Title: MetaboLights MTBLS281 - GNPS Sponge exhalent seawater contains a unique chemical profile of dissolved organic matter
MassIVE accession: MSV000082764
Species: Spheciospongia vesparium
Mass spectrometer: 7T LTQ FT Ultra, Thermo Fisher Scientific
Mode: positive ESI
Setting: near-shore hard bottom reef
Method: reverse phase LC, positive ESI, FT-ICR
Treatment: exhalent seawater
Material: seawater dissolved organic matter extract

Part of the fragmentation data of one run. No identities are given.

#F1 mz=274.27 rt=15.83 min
mass/charge = 88.002 101.987 106.062 135.986 194.050 214.209 215.148 216.086 218.049 227.104 228.140 229.163 230.132 230.982 232.236 238.268 238.858 242.099 243.039 247.081 256.198 257.114
Relative = 8 6 6 1 1 5 3 2 1 1 2 3 6 2 4 2 1 2 2 4 100 11

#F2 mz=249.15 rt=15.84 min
mass/charge = 139.163 147.104 149.124 151.115 157.169 163.123 170.949 175.091 178.986 185.094 187.117 189.143 191.035 193.007 203.128 205.129 207.135 213.086 220.189 221.083 231.049 231.923
Relative = 2 2 4 2 2 2 4 9 3 6 6 14 4 10 21 4 7 14 2 7 100 4

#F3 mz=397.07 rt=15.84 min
mass/charge = 159.129 201.064 219.148 251.138 252.035 269.105 295.082 317.165 319.321 333.174 337.055 351.101 352.109 353.234 354.160 355.136 361.165 365.113 369.305 378.252 379.025 380.153
Relative = 2 6 5 14 5 16 2 3 3 3 2 11 4 6 3 2 6 2 3 10 100 6

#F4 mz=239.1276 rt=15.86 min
mass/charge = 132.957 155.006 161.110 163.040 165.119 175.079 177.068 179.050 181.015 183.063 193.007 195.127 197.019 203.121 211.046 220.988 222.000
Relative = 1 1 4 100 1 2 1 69 3 2 7 2 6 3 4 30 2

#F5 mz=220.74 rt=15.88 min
mass/charge = 85.030 135.146 137.018 151.014 159.203 160.096 161.019 163.974 165.142 174.062 175.081 176.089 177.113 177.992 179.097 185.005 192.088 193.117 202.063 203.030 204.223 205.052
Relative = 10 5 5 11 6 6 21 5 7 9 12 6 14 10 25 6 7 12 44 100 7 5

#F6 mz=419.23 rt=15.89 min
mass/charge = 249.024 265.108 273.158 289.082 291.124 292.180 337.251 347.188 355.261 356.878 359.180 361.293 363.008 373.055 374.058 375.219 383.081 387.195 391.130 400.353 401.168 402.140
Relative = 3 4 4 3 19 3 4 3 11 3 7 3 4 13 6 5 24 4 3 9 100 10

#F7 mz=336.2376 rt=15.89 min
mass/charge = 146.072 244.024 261.090 262.091 271.259 272.978 276.086 278.136 280.068 282.119 290.074 291.140 292.215 293.876 300.285 301.026 308.108 309.212 315.091 318.146 319.015 322.041
Relative = 5 4 5 5 4 7 7 12 12 5 18 44 7 5 12 12 11 4 4 100 58 17

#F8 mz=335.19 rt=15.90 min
mass/charge = 161.118 172.827 189.086 207.145 208.204 221.094 253.005 261.071 271.167 273.267 275.255 277.217 281.159 289.102 290.130 291.097 293.176 299.194 306.988 316.294 317.096 318.205
Relative = 2 3 3 10 3 3 3 14 5 3 7 3 5 16 3 4 3 20 5 4 100 5

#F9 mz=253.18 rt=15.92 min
mass/charge = 125.040 136.950 147.123 149.000 153.048 163.145 167.011 175.119 181.102 189.138 193.148 194.948 196.953 207.001 208.064 209.221 211.026 217.175 225.086 235.108 236.159 238.221
Relative = 3 2 1 2 1 4 3 4 2 3 6 4 4 10 2 3 6 11 5 100 4 2

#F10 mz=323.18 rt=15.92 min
mass/charge = 177.101 178.193 207.050 231.190 235.144 240.999 245.091 247.185 259.281 261.043 263.121 265.161 269.127 277.199 279.063 281.147 287.070 291.157 295.120 304.285 305.086 305.994
Relative = 3 4 3 3 2 3 3 3 4 3 6 3 4 15 2 3 13 5 5 4 100 7

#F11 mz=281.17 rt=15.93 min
mass/charge = 163.160 167.067 189.236 193.163 203.127 207.113 209.164 211.264 216.944 219.110 221.131 223.112 225.055 231.154 235.062 236.016 237.049 239.103 245.224 249.134 253.152 263.160
Relative = 2 2 4 3 3 3 3 2 4 5 10 4 7 4 18 2 2 6 13 3 9 100

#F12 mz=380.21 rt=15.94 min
mass/charge = 116.056 119.012 160.150 172.071 190.064 220.187 234.192 246.218 247.157 276.109 294.115 316.191 317.248 318.100 334.103 335.100 336.208 338.121 344.177 345.067 362.149 363.135
Relative = 5 2 2 3 16 2 17 4 10 100 4 2 2 2 2 7 4 51 4 4 41 15

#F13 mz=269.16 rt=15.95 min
mass/charge = 121.055 123.067 141.134 159.144 160.975 179.079 193.023 195.003 197.199 199.175 201.157 207.145 209.084 211.212 219.149 222.956 225.157 227.154 233.060 241.098 251.052 254.230
Relative = 3 8 3 4 3 7 3 3 3 6 13 3 3 3 6 9 4 5 13 7 100 3

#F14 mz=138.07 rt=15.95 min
mass/charge = 67.042 79.889 94.858 95.995 96.879 110.038 110.951 119.938 120.968 122.996
Relative = 4 2 11 100 69 52 3 54 2 10

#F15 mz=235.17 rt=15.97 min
mass/charge = 94.949 125.010 126.958 133.107 136.994 147.057 149.066 150.991 159.064 161.022 163.132 165.020 173.114 175.012 177.128 179.044 189.018 191.049 193.043 199.038 207.050 217.029
Relative = 9 8 5 5 5 10 16 5 4 7 7 4 8 20 9 32 33 12 23 7 16 100

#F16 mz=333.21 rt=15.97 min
mass/charge = 205.036 219.197 227.112 229.202 233.027 240.945 243.174 245.153 259.161 269.223 271.169 273.125 275.043 287.101 288.168 289.111 291.135 297.164 301.170 305.026 315.121 316.268
Relative = 4 2 3 2 3 3 3 3 3 6 3 6 3 17 3 7 6 18 2 4 100 5

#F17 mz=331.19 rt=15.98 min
mass/charge = 227.204 228.902 231.076 239.167 247.217 251.086 253.116 256.974 267.020 271.180 273.148 275.053 281.163 285.113 286.116 286.900 289.022 295.102 299.089 302.864 313.098 314.299
Relative = 3 2 2 2 4 3 5 6 3 5 2 2 2 14 2 5 3 13 2 3 100 3

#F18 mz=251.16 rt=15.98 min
mass/charge = 119.046 122.966 159.074 161.090 164.917 173.036 175.097 177.118 187.058 189.058 191.092 193.073 195.135 201.073 205.140 207.087 209.023 215.050 219.111 223.140 233.081 234.271
Relative = 3 4 4 2 10 4 2 5 6 7 10 3 4 8 13 5 22 10 3 11 100 2

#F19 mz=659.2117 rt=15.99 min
mass/charge = 412.179 439.153 439.921 496.986 515.357 555.971 565.803 569.330 583.317 583.966 594.471 595.872 601.331 614.224 615.389 622.853 624.193 631.407 640.972 642.120 643.408 650.123
Relative = 20 2 38 21 2 5 3 2 2 24 2 2 3 4 4 5 3 2 100 2 2 3

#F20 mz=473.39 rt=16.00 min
mass/charge = 158.064 263.106 298.118 327.153 345.051 378.318 391.358 396.272 397.279 409.187 411.299 414.244 415.347 427.360 428.346 429.270 430.071 437.260 454.467 455.123 456.130 473.387
Relative = 10 7 4 6 11 21 5 45 6 6 6 46 5 13 5 11 5 25 8 100 12 9

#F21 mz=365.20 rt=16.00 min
mass/charge = 219.150 220.165 231.130 249.048 253.071 293.199 301.169 302.092 303.307 305.157 307.063 311.157 319.157 320.151 321.219 322.096 329.114 333.097 337.142 346.201 347.081 348.108
Relative = 3 2 2 3 2 3 5 2 2 7 2 5 10 7 3 2 19 4 4 7 100 13

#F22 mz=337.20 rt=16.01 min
mass/charge = 209.168 235.097 241.142 245.125 251.167 257.227 263.072 273.147 275.141 277.051 279.112 283.030 290.988 292.119 293.031 295.056 301.189 305.191 309.228 318.181 319.122 319.996
Relative = 3 6 4 2 3 3 5 3 5 5 4 3 17 4 3 4 23 10 5 3 100 9

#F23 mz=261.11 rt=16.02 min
mass/charge = 138.944 157.120 161.109 173.042 175.124 177.027 186.997 193.008 197.089 201.004 202.991 204.998 215.043 217.017 218.162 219.057 225.071 233.084 242.104 243.081 243.935 246.100
Relative = 4 4 4 4 4 4 6 4 4 25 14 13 22 9 6 20 8 8 4 100 5 5

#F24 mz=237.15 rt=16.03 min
mass/charge = 109.071 123.012 125.136 134.953 155.127 158.955 161.004 163.082 164.976 173.132 175.017 176.972 179.175 181.062 191.044 193.051 195.113 201.058 207.155 209.027 219.052 219.909
Relative = 3 3 2 3 2 4 3 4 6 4 3 12 5 7 23 5 8 8 2 10 100 3

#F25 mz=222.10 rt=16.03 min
mass/charge = 88.051 97.998 101.965 116.130 129.960 143.978 146.966 148.006 152.063 161.036 162.082 163.090 175.024 176.174 178.095 179.106 179.948 186.037 194.056 202.926 204.051 205.047
Relative = 20 6 8 20 27 6 4 100 4 6 11 5 5 7 11 8 21 5 5 13 100 21

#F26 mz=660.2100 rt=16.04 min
mass/charge = 411.925 412.832 413.385 439.941 441.016 444.091 498.121 585.167 597.182 598.110 611.045 616.194 623.224 624.067 624.989 627.232 627.950 629.033 641.081 642.030 643.008 643.547
Relative = 4 5 4 9 14 3 6 14 4 3 5 7 4 5 11 2 4 3 16 100 8 3

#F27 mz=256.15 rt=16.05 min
mass/charge = 102.030 125.082 129.870 140.078 147.884 154.162 156.095 196.047 196.952 198.208 200.099 210.012 211.190 211.982 213.180 213.910 214.984 220.063 228.056 237.195 238.098 239.058
Relative = 7 4 4 19 4 58 5 12 15 4 5 11 6 6 5 6 4 11 16 21 100 51

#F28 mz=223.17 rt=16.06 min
mass/charge = 84.982 135.029 139.076 147.007 149.128 151.113 153.111 159.052 163.113 165.024 167.119 177.052 179.095 181.011 187.046 195.068 204.014 205.129 206.004
Relative = 1 9 2 1 3 2 3 1 33 2 1 11 1 4 7 3 1 100 1

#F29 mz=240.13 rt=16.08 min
mass/charge = 116.874 117.948 153.139 163.006 163.975 165.980 179.211 180.039 184.075 190.146 194.210 195.073 196.224 197.083 197.995 199.060 204.218 212.164 213.192 222.019 223.108 225.191
Relative = 3 3 2 36 100 1 1 4 1 1 3 4 3 2 4 1 3 3 2 30 8 1

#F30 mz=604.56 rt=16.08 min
mass/charge = 355.332 384.163 402.704 428.149 465.232 477.423 491.237 520.233 523.992 540.402 541.262 543.176 544.347 559.244 560.168 561.184 568.009 568.897 573.006 586.013 587.115 594.790
Relative = 7 5 5 6 4 7 4 4 4 7 12 14 7 6 10 15 29 35 4 100 66 18
